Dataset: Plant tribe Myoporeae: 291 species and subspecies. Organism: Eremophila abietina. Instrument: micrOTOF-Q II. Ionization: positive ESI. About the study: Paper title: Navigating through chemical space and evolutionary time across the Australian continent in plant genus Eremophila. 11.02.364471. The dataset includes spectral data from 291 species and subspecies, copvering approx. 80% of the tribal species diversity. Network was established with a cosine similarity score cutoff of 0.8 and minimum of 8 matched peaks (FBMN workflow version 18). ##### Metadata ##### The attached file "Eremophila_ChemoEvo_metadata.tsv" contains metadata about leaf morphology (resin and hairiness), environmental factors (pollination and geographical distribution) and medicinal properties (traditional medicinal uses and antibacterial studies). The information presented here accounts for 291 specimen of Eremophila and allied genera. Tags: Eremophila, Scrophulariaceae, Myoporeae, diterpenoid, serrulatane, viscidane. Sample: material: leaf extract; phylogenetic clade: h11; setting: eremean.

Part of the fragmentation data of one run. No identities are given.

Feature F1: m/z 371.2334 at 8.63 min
strong (>30%): 81.0688 93.0692 95.0850 97.0632 105.0692 107.0865 109.1007 119.0849 121.1017 123.1178 135.1170 147.1170 173.1313 301.2160

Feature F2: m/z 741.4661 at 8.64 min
strong (>30%): 371.2448
medium (5-30%): 123.1157 337.2379 372.2411
weak (<5%): 325.2721 373.2621

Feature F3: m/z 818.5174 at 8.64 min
strong (>30%): 401.2520 418.2793
medium (5-30%): 402.2544 403.2509 419.2866 431.2700
weak (<5%): 383.2633

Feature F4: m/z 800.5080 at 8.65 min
strong (>30%): 401.2571
medium (5-30%): 333.2077 347.2222 348.2311 351.2077 365.2332 383.2460 384.2487 402.2578 418.2775 419.2688
weak (<5%): 323.1354 401.8824 419.3515

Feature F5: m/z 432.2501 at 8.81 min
strong (>30%): 107.0847 123.1168 169.1214
medium (5-30%): 108.0882 109.0989 124.1161 151.1104 170.1233 283.1680 301.1996 303.1982 319.1987 329.1663 347.1804

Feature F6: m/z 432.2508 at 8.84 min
strong (>30%): 107.0856 123.1163 151.1122 169.1224
medium (5-30%): 109.1010 124.1196 170.1227 283.1674 301.1775 311.1700 329.1721 330.1706 333.2014 347.1847

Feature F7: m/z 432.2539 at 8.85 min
strong (>30%): 107.0849 123.1169 169.1215
medium (5-30%): 124.1180 151.1118 170.1249 301.1790 329.1732 347.1881 379.2043
weak (<5%): 93.0702 311.1685 321.2068 333.2050

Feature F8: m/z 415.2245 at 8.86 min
strong (>30%): 107.0848 123.1170 151.1106 169.1227
medium (5-30%): 93.0714 108.0872 109.0992 124.1185 133.0990 170.1219 283.1713 301.1793 329.1735 333.2025

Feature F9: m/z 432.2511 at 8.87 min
strong (>30%): 107.0846 123.1167 169.1217
medium (5-30%): 124.1213 133.0983 151.1120 152.1175 170.1256 283.1711 301.1807 311.1601 329.1776 333.2059 347.1815

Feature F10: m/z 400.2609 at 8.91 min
strong (>30%): 269.1924 287.1994 305.2043 315.1953 333.2066 347.2171 351.2151
medium (5-30%): 107.0838 151.1106 251.1750 297.1822 316.1924 365.2300 383.2430

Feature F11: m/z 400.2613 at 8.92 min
strong (>30%): 107.0860 269.1882 287.2010 297.1832 305.2060 315.1954 333.2068 347.2189 351.2173
medium (5-30%): 123.1152 288.2051 316.1923 365.2324 383.2456

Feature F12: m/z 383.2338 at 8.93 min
strong (>30%): 95.0855 107.0853 251.1784 269.1922 287.1996 288.2037 297.1841 315.1950 333.2027
medium (5-30%): 119.0837 133.1043 135.1190 151.0758 241.1976

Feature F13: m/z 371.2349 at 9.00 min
strong (>30%): 81.0694 93.0695 95.0851 107.0859 109.1005 119.0832 121.1005 123.1177 133.1010 147.1161 159.1177 161.1300 255.2115 301.2170

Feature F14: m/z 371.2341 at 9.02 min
strong (>30%): 81.0701 93.0696 95.0853 107.0865 109.1024 119.0846 121.1002 123.1153 133.1016 147.1162 199.1459 231.1352 301.2156 319.2287

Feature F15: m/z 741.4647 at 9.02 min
strong (>30%): 337.2372 371.2428
medium (5-30%): 319.2257 338.2440 372.2430 373.2475

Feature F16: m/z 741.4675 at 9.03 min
strong (>30%): 371.2429
medium (5-30%): 319.2258 337.2365 338.2388 372.2421

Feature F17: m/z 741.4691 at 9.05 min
strong (>30%): 337.2370 371.2420
medium (5-30%): 123.1146 319.2262 338.2399 372.2512 373.2446
weak (<5%): 353.2302

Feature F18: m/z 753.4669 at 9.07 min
strong (>30%): 337.2394 371.2435 383.2435
medium (5-30%): 319.2258 333.1995 336.2197 338.2522 347.2205 348.2183 351.2396 365.2507 372.2431 381.2289 400.2727

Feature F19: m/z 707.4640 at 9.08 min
strong (>30%): 337.2365
medium (5-30%): 301.2166 319.2234 320.2575 338.2382 353.2371 355.2523 371.2441 372.2456
weak (<5%): 339.2610

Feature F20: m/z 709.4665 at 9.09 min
strong (>30%): 337.2372
medium (5-30%): 301.2055 319.2254 320.2354 338.2369 355.2430
weak (<5%): 371.2417

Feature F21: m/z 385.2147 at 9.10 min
strong (>30%): 107.0871 123.1163 151.0736 151.1104 169.1219 315.1933
medium (5-30%): 81.0676 93.0703 95.0850 173.1317 269.1887 287.1991 316.2005 333.2014

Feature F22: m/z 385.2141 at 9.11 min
strong (>30%): 107.0844 123.1167 151.1105 169.1215
medium (5-30%): 109.1023 123.0827 133.1021 135.1154 147.1138 151.0750 287.2014 297.1779 299.1707 315.1928

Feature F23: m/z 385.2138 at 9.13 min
strong (>30%): 107.0843 123.1172 151.0726 151.1099 169.1226
medium (5-30%): 93.0707 109.1003 133.0986 147.1139 231.1351 271.1682 287.1979 299.1716 317.1647

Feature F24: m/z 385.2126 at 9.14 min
strong (>30%): 107.0857 123.1169 151.1105 169.1213
medium (5-30%): 81.0701 93.0694 108.0883 109.1012 133.0995 151.0765 289.1779 299.1634 315.1949 317.1773

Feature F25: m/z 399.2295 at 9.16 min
strong (>30%): 107.0848 123.1158 169.1233
medium (5-30%): 81.0679 109.1009 133.1038 151.1113 269.1937 287.1970 299.1647 313.1779 317.1783 333.2127 347.2181

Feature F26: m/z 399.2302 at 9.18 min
strong (>30%): 107.0854 123.1171 169.1229 315.1938 347.2241
medium (5-30%): 109.1000 133.1008 151.1130 209.1287 271.1666 287.2122 299.1633 313.1801 317.1775

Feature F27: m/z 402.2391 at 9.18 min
strong (>30%): 107.0850 123.1165 169.1222 299.1626 317.1791
medium (5-30%): 124.1220 133.1007 151.1124 170.1272 231.1364 271.1688 281.1529 289.1769 335.1835

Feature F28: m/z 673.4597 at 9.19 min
strong (>30%): 301.2169
medium (5-30%): 213.1630 245.1503 255.2088 256.2134 257.2239 273.2213 283.2092 302.2190 319.2268 337.2362 338.2434
weak (<5%): 81.0711 193.1217

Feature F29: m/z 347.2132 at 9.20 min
strong (>30%): 81.0688 93.0703 95.0869 107.0848 133.1007 135.1157 147.1166 151.0738 165.0892 173.1336 241.1924 269.1910 287.1976 315.1924

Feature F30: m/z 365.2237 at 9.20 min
strong (>30%): 81.0696 93.0706 95.0858 107.0850 109.0999 121.1014 133.1026 135.1153 147.1136 151.0744 241.1944 269.1890 287.2001 315.1938

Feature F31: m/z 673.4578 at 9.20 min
strong (>30%): 301.2170
medium (5-30%): 121.1003 201.1603 245.1589 255.2107 257.2240 273.2201 283.2046 302.2187 319.2248 337.2342
weak (<5%): 147.1152 193.1214 338.2491

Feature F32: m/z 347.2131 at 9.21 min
strong (>30%): 93.0701 95.0849 107.0858 121.0993 133.0997 135.1148 147.1167 151.0741 159.1143 165.0905 173.1330 269.1908 287.1996 315.1920

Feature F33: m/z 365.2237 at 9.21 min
strong (>30%): 81.0697 93.0702 95.0855 99.0800 107.0858 121.1002 133.1006 135.1168 173.1311 241.1959 269.1920 287.1993 297.1854 315.1938

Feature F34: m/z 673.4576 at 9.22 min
strong (>30%): 301.2165
medium (5-30%): 201.1650 255.2126 256.2147 257.2288 273.2214 283.2049 302.2177 319.2269 337.2365 338.2386
weak (<5%): 191.1096 245.1499

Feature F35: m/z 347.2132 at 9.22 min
strong (>30%): 81.0689 93.0699 95.0850 107.0854 133.1014 135.1149 145.0990 147.1177 151.0752 165.0903 173.1309 191.1068 269.1913 287.2001

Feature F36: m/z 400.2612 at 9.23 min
strong (>30%): 107.0853 123.1163 169.1241 269.1905 287.2025 297.1837 315.1953 329.2084 347.2221
medium (5-30%): 109.0995 133.1010 135.1150 151.1113 348.2241

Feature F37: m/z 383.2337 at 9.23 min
strong (>30%): 81.0699 93.0696 95.0861 99.0804 107.0863 109.1005 123.1159 135.1158 173.1339 269.1880 287.2007 297.1865 315.1964 347.2228

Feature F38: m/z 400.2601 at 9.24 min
strong (>30%): 107.0843 123.1167 169.1213 269.1880 287.2015 297.1815 315.1976 329.2109 347.2210 348.2220
medium (5-30%): 93.0704 135.1162 151.1121 241.1934

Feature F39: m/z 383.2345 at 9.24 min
strong (>30%): 81.0712 93.0705 107.0856 111.0799 119.0846 123.1178 133.1010 135.1174 147.1162 173.1334 269.1898 287.1991 297.1822 315.1978

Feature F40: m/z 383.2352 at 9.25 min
strong (>30%): 81.0702 93.0699 95.0861 107.0848 133.1015 135.1166 147.1158 173.1334 241.1939 269.1887 287.2014 297.1842 315.1938 347.2212

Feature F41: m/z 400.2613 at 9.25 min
strong (>30%): 107.0865 123.1160 269.1878 287.2008 297.1869 315.1974 329.2111 347.2216
medium (5-30%): 81.0701 135.1154 169.1226 241.1932 301.2155 348.2261

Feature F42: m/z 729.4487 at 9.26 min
strong (>30%): 347.2224
medium (5-30%): 315.1947 329.2111 348.2238 365.2304 366.2287
weak (<5%): 297.1865 330.2136

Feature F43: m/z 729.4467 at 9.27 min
strong (>30%): 347.2204
medium (5-30%): 329.2096 348.2253 349.2173 365.2315 366.2391
weak (<5%): 315.2024

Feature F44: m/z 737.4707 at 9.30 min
strong (>30%): 353.2323 355.2476
medium (5-30%): 301.2157 319.2263 320.2261 337.2358 347.2218 348.2263 354.2359 356.2515 365.2337
weak (<5%): 317.2068 338.2344 357.2524

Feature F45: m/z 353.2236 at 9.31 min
strong (>30%): 81.0695 93.0700 95.0849 107.0858 109.1020 119.0853 121.1010 123.1150 131.0861 133.1010 145.1000 147.1161 159.1161 173.1291

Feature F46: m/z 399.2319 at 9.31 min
strong (>30%): 107.0857 123.1169 133.0995 151.1092 169.1218 269.1886 287.2007 297.1875 315.1989 329.2069 347.2198
medium (5-30%): 93.0698 109.0998 348.2219

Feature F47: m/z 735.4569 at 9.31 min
strong (>30%): 353.2311 355.2476
medium (5-30%): 317.2129 319.2250 335.2247 337.2373 347.2229 354.2354 356.2461 365.2337
weak (<5%): 301.2135

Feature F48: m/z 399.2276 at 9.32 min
strong (>30%): 107.0848 123.1165 151.1104 169.1219 287.1999 315.1961 329.2113 347.2215
medium (5-30%): 81.0672 93.0705 133.0993 269.1927 297.1862 348.2247

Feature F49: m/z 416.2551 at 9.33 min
strong (>30%): 107.0854 123.1158 169.1224
medium (5-30%): 124.1177 151.1100 163.1062 170.1268 181.1188 285.1905 303.1950 313.1809 314.1795 331.1896 332.1918

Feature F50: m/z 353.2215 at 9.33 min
strong (>30%): 81.0703 93.0710 95.0857 105.0689 107.0868 109.1034 119.0846 121.1002 131.0847 133.1006 135.1162 137.0960 145.1016 161.1290

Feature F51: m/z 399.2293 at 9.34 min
strong (>30%): 107.0858 123.1159 151.1115 169.1214 347.2221
medium (5-30%): 93.0698 133.0993 269.1922 285.1836 287.1949 297.1812 313.1747 315.1947 329.2096

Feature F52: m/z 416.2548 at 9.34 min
strong (>30%): 107.0856 123.1160 169.1221
medium (5-30%): 124.1166 151.1113 245.1470 267.1742 285.1840 289.1756 303.1986 313.1831 331.1882 349.1982
weak (<5%): 163.1154

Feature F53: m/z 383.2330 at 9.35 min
strong (>30%): 81.0701 93.0688 95.0851 99.0800 107.0844 111.0798 145.1017 147.1167 173.1338 241.1957 269.1883 287.2017 297.1822 315.1982

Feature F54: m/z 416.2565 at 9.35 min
strong (>30%): 107.0842 123.1165 169.1217
medium (5-30%): 124.1202 151.1106 170.1271 209.0776 267.1691 267.2119 285.1826 303.1919 313.1790 314.1870 331.1951

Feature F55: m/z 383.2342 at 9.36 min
strong (>30%): 81.0689 93.0693 95.0866 99.0803 107.0847 111.0800 147.1156 171.1159 173.1330 241.1936 269.1900 287.2006 297.1845 315.1940

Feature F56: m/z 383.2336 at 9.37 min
strong (>30%): 81.0695 93.0698 95.0856 99.0803 107.0855 111.0798 121.1011 173.1323 241.1931 251.1778 269.1893 287.2003 297.1819 315.1930

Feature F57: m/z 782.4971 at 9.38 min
strong (>30%): 383.2420
medium (5-30%): 347.2242 365.2318 384.2476 400.2694

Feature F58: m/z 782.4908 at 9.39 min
strong (>30%): 383.2413
medium (5-30%): 365.2290 384.2430 400.2715
weak (<5%): 347.2222 366.2337 385.2447

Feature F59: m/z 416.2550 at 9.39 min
strong (>30%): 107.0850 123.1167 169.1227 313.1768
medium (5-30%): 93.0727 124.1178 133.0997 151.1116 170.1281 181.1239 267.1689 285.1859 303.1955 331.1950

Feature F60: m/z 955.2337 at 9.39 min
strong (>30%): 485.1033 809.1880 809.2998 810.1895
medium (5-30%): 163.0453 325.0995 326.1259 486.1144 487.0963 647.1477 811.1957 811.2515 811.4337 812.1798

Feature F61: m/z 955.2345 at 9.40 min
strong (>30%): 485.1083 486.1157 809.1885 810.1828
medium (5-30%): 163.0387 325.0927 325.1514 811.2086
weak (<5%): 309.0768 487.1086 487.1505 647.1547 647.2278

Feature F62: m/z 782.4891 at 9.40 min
strong (>30%): 383.2431
medium (5-30%): 365.2310 384.2485 400.2662

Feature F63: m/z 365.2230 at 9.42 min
strong (>30%): 81.0683 93.0691 95.0865 99.0811 107.0856 109.1004 135.1157 145.0990 171.1160 185.1300 241.1929 269.1897 287.2007 315.1974

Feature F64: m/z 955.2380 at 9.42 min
strong (>30%): 325.0873 485.1057 486.1117 809.1891 810.1937
medium (5-30%): 163.0435 487.1129 647.1696 811.2063
weak (<5%): 326.0977 811.4020

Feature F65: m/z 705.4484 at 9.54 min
strong (>30%): 335.2223
medium (5-30%): 317.2112 336.2248 353.2296
weak (<5%): 354.2297

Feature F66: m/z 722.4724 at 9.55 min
strong (>30%): 335.2206 353.2323
medium (5-30%): 336.2246 337.2263 354.2361 370.2585 371.2606
weak (<5%): 369.2246

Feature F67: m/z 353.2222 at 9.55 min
strong (>30%): 107.0838 109.1012 111.0793 133.1020 139.0751 271.2052 299.2022 317.2137
medium (5-30%): 81.0686 121.1019 135.1194 149.0966 161.0961 173.1296

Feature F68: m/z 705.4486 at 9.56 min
strong (>30%): 335.2217
medium (5-30%): 317.2199 336.2258 353.2309

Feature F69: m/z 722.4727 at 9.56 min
strong (>30%): 335.2215 353.2303
medium (5-30%): 336.2227 354.2326 370.2592

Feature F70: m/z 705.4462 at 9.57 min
strong (>30%): 335.2224
medium (5-30%): 317.2118 336.2266 353.2291

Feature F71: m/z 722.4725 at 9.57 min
strong (>30%): 335.2219 353.2324
medium (5-30%): 336.2267 354.2330 371.2484
weak (<5%): 337.2364 370.2559

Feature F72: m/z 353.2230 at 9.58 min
strong (>30%): 81.0687 93.0720 107.0856 109.1003 111.0799 121.0989 133.1000 147.1152 149.0952 299.1993 317.2126 335.2220
medium (5-30%): 95.0868 109.0641

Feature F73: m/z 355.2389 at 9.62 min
strong (>30%): 81.0700 93.0696 95.0852 107.0852 109.1013 119.0858 121.1006 123.1163 133.1009 135.1159 147.1154 149.1300 161.1313 301.2154

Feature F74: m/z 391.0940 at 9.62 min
strong (>30%): 330.0688 375.0681 376.0768
medium (5-30%): 283.2935 302.0826 329.0706 331.0453 346.0686 358.0640 359.0692 361.0555 362.0482 362.0977 377.0824

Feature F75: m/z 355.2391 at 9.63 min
strong (>30%): 81.0697 93.0704 95.0852 107.0856 109.1006 119.0861 121.1001 123.1161 133.1001 135.1163 147.1161 149.1320 161.1318 301.2172

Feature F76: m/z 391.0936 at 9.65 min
strong (>30%): 375.0701 376.0779
medium (5-30%): 315.0377 330.0739 331.0754 346.0710 358.0704 361.0572 362.0590 377.0841
weak (<5%): 293.1059 302.0805 359.0696

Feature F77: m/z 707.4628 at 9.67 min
strong (>30%): 355.2474
medium (5-30%): 319.2261 335.2202 337.2357 353.2322 354.2353 356.2509
weak (<5%): 301.2142

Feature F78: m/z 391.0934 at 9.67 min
strong (>30%): 361.0566 375.0744 376.0784
medium (5-30%): 298.0308 302.0734 330.0707 345.0591 347.0679 358.0684 359.0703 362.0581 375.1698 377.0855 378.0856

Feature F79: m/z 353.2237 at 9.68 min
strong (>30%): 81.0700 93.0698 95.0862 107.0845 109.1009 119.0853 121.1003 123.1158 133.1009 135.1168 145.1002 147.1170 159.1177 173.1313

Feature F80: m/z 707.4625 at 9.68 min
strong (>30%): 353.2327 355.2475
medium (5-30%): 301.2140 319.2260 335.2216 337.2379 354.2360 356.2512
weak (<5%): 336.2231

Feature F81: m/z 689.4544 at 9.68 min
strong (>30%): 335.2229 353.2326 355.2464
medium (5-30%): 301.2141 317.2123 319.2268 336.2260 337.2321 354.2355

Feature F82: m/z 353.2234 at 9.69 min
strong (>30%): 81.0697 93.0701 95.0857 107.0853 109.1006 119.0850 121.1009 123.1159 133.1004 135.1159 145.1013 147.1163 159.1160 161.1299

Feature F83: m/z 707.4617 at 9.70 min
strong (>30%): 353.2320 355.2469
medium (5-30%): 319.2261 335.2189 336.2245 354.2345 356.2527
weak (<5%): 301.2149 337.2363

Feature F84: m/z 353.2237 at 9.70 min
strong (>30%): 69.0692 81.0693 93.0697 95.0853 107.0853 109.1009 119.0851 121.1002 123.1161 133.1005 135.1158 147.1163 159.1164 161.1328

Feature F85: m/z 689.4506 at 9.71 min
strong (>30%): 335.2206 353.2321
medium (5-30%): 301.2165 336.2215 337.2356 354.2363 355.2483
weak (<5%): 319.2304

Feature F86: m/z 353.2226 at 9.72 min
strong (>30%): 81.0700 93.0694 95.0851 107.0856 109.1005 119.0848 121.1013 123.1155 133.1015 135.1157 145.1016 147.1165 149.1308 173.1332

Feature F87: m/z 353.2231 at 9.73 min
strong (>30%): 69.0693 81.0695 83.0847 93.0706 95.0858 107.0853 109.1007 119.0848 121.1012 123.1163 135.1157 147.1164 149.1310 173.1307

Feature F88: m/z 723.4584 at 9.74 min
strong (>30%): 353.2295 355.2480 371.2423
medium (5-30%): 317.2061 335.2147 337.2282 354.2348 356.2436 370.2566 372.2457
weak (<5%): 319.2401 338.2441 341.2606 356.3210

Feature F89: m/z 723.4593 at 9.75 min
strong (>30%): 353.2330 371.2422
medium (5-30%): 335.2237 336.2238 337.2379 354.2326 355.2468 370.2604 372.2492

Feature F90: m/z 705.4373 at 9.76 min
strong (>30%): 353.2310
medium (5-30%): 335.2199 336.2280 354.2357 355.2423

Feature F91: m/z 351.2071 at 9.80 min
strong (>30%): 81.0698 93.0723 95.0865 105.0716 107.0856 109.1029 121.0641 121.0997 123.1150 133.1005 147.1156 155.1075 173.1302 317.2160
